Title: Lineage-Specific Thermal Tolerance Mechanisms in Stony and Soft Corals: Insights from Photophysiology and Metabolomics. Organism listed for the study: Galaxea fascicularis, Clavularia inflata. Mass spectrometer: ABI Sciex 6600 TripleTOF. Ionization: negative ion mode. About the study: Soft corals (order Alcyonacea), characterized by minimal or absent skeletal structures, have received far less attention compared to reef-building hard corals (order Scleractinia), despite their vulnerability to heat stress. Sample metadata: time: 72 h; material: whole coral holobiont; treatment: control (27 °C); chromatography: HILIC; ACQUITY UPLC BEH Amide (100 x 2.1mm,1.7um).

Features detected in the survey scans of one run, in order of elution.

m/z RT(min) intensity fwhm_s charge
268.086 1.98 1.8e6 9 -
331.192 1.98 1.8e6 12 -
939.609 1.98 1.4e6 6 -
99.045 1.98 1.4e6 10 -
157.014 1.98 1.2e6 21 -
183.067 1.98 9.7e5 5 -
664.428 1.99 6.0e6 7 1
464.386 1.99 5.1e6 6 1
437.375 1.99 4.3e6 7 -
177.040 1.99 3.7e6 20 -
633.215 1.99 2.7e6 5 -
211.098 1.99 2.6e6 5 -
271.228 1.99 2.5e6 13 -
766.539 1.99 2.2e6 13 -
186.031 1.99 2.1e6 20 -
596.394 1.99 2.1e6 7 -
284.045 1.99 2.0e6 11 -
88.004 1.99 1.3e6 65 -
137.995 1.99 1.2e6 59 -
245.963 1.99 1.1e6 15 -
764.525 1.99 9.9e5 6 -
228.052 1.99 9.6e5 6 -
740.568 2.00 4.9e6 5 1
102.028 2.00 4.9e6 10 -
830.563 2.00 4.8e6 6 1
259.061 2.00 4.7e6 8 -
347.186 2.00 3.8e6 23 -
325.202 2.00 2.9e6 9 -
223.076 2.00 2.2e6 9 -
572.417 2.00 1.9e6 6 -
300.087 2.00 1.8e6 11 -
72.017 2.00 1.6e6 10 -
519.357 2.00 1.5e6 5 -
363.181 2.00 1.3e6 11 -
289.181 2.00 1.3e6 5 -
816.549 2.00 1.2e6 4 -
98.033 2.00 1.0e6 9 -
221.057 2.00 7.9e5 5 -
135.031 2.01 7.5e6 80 -
85.029 2.01 7.2e6 13 -
213.998 2.01 6.3e6 16 -
275.077 2.01 4.5e6 9 -
306.120 2.01 3.6e6 9 -
358.162 2.01 3.5e6 12 -
431.167 2.01 3.5e6 7 -
392.146 2.01 3.3e6 14 -
450.370 2.01 3.0e6 7 -
269.212 2.01 2.3e6 13 -
623.413 2.01 1.9e6 4 -
183.048 2.01 1.9e6 8 -
381.265 2.01 1.8e6 10 -
694.405 2.01 1.6e6 5 -
350.205 2.01 1.4e6 7 -
247.017 2.01 1.4e6 14 -
471.075 2.01 1.3e6 7 -
287.077 2.01 1.2e6 8 -
263.031 2.01 1.2e6 43 -
231.087 2.01 1.1e6 7 -
232.073 2.01 8.6e5 9 -
478.331 2.02 1.3e7 7 1
609.397 2.02 9.0e6 5 -
367.213 2.02 4.4e6 13 -
570.402 2.02 3.6e6 4 -
423.359 2.02 3.2e6 7 -
762.529 2.02 2.0e6 5 -
633.389 2.02 1.9e6 9 -
84.009 2.02 1.8e6 24 -
127.999 2.02 1.5e6 35 -
677.369 2.02 1.3e6 9 -
197.013 2.02 1.2e6 7 -
124.004 2.02 1.1e6 12 -
255.063 2.02 8.3e5 7 -
582.378 2.03 1.2e7 5 1
589.408 2.03 4.8e6 5 1
273.073 2.03 3.9e6 9 -
535.304 2.03 2.5e6 14 -
162.056 2.03 2.4e6 13 -
342.167 2.03 2.4e6 7 -
383.244 2.03 2.1e6 3 -
477.310 2.03 1.2e6 7 -
721.405 2.03 9.6e5 8 -
592.363 2.03 8.8e5 3 -
151.026 2.03 8.5e5 22 -
261.007 2.03 7.7e5 7 -
200.986 2.04 1.0e7 19 1
619.373 2.04 9.1e6 12 1
436.355 2.04 7.2e6 7 1
409.344 2.04 7.1e6 7 1
315.197 2.04 7.0e6 5 1
230.997 2.04 6.1e6 21 -
132.045 2.04 6.0e6 16 -
135.045 2.04 5.1e6 16 -
333.207 2.04 4.5e6 18 1
540.283 2.04 3.5e6 14 -
544.386 2.04 3.2e6 5 1
321.171 2.04 3.1e6 10 -
635.221 2.04 2.3e6 14 -
271.207 2.04 2.3e6 6 -
202.072 2.04 2.0e6 9 -
233.118 2.04 2.0e6 11 -
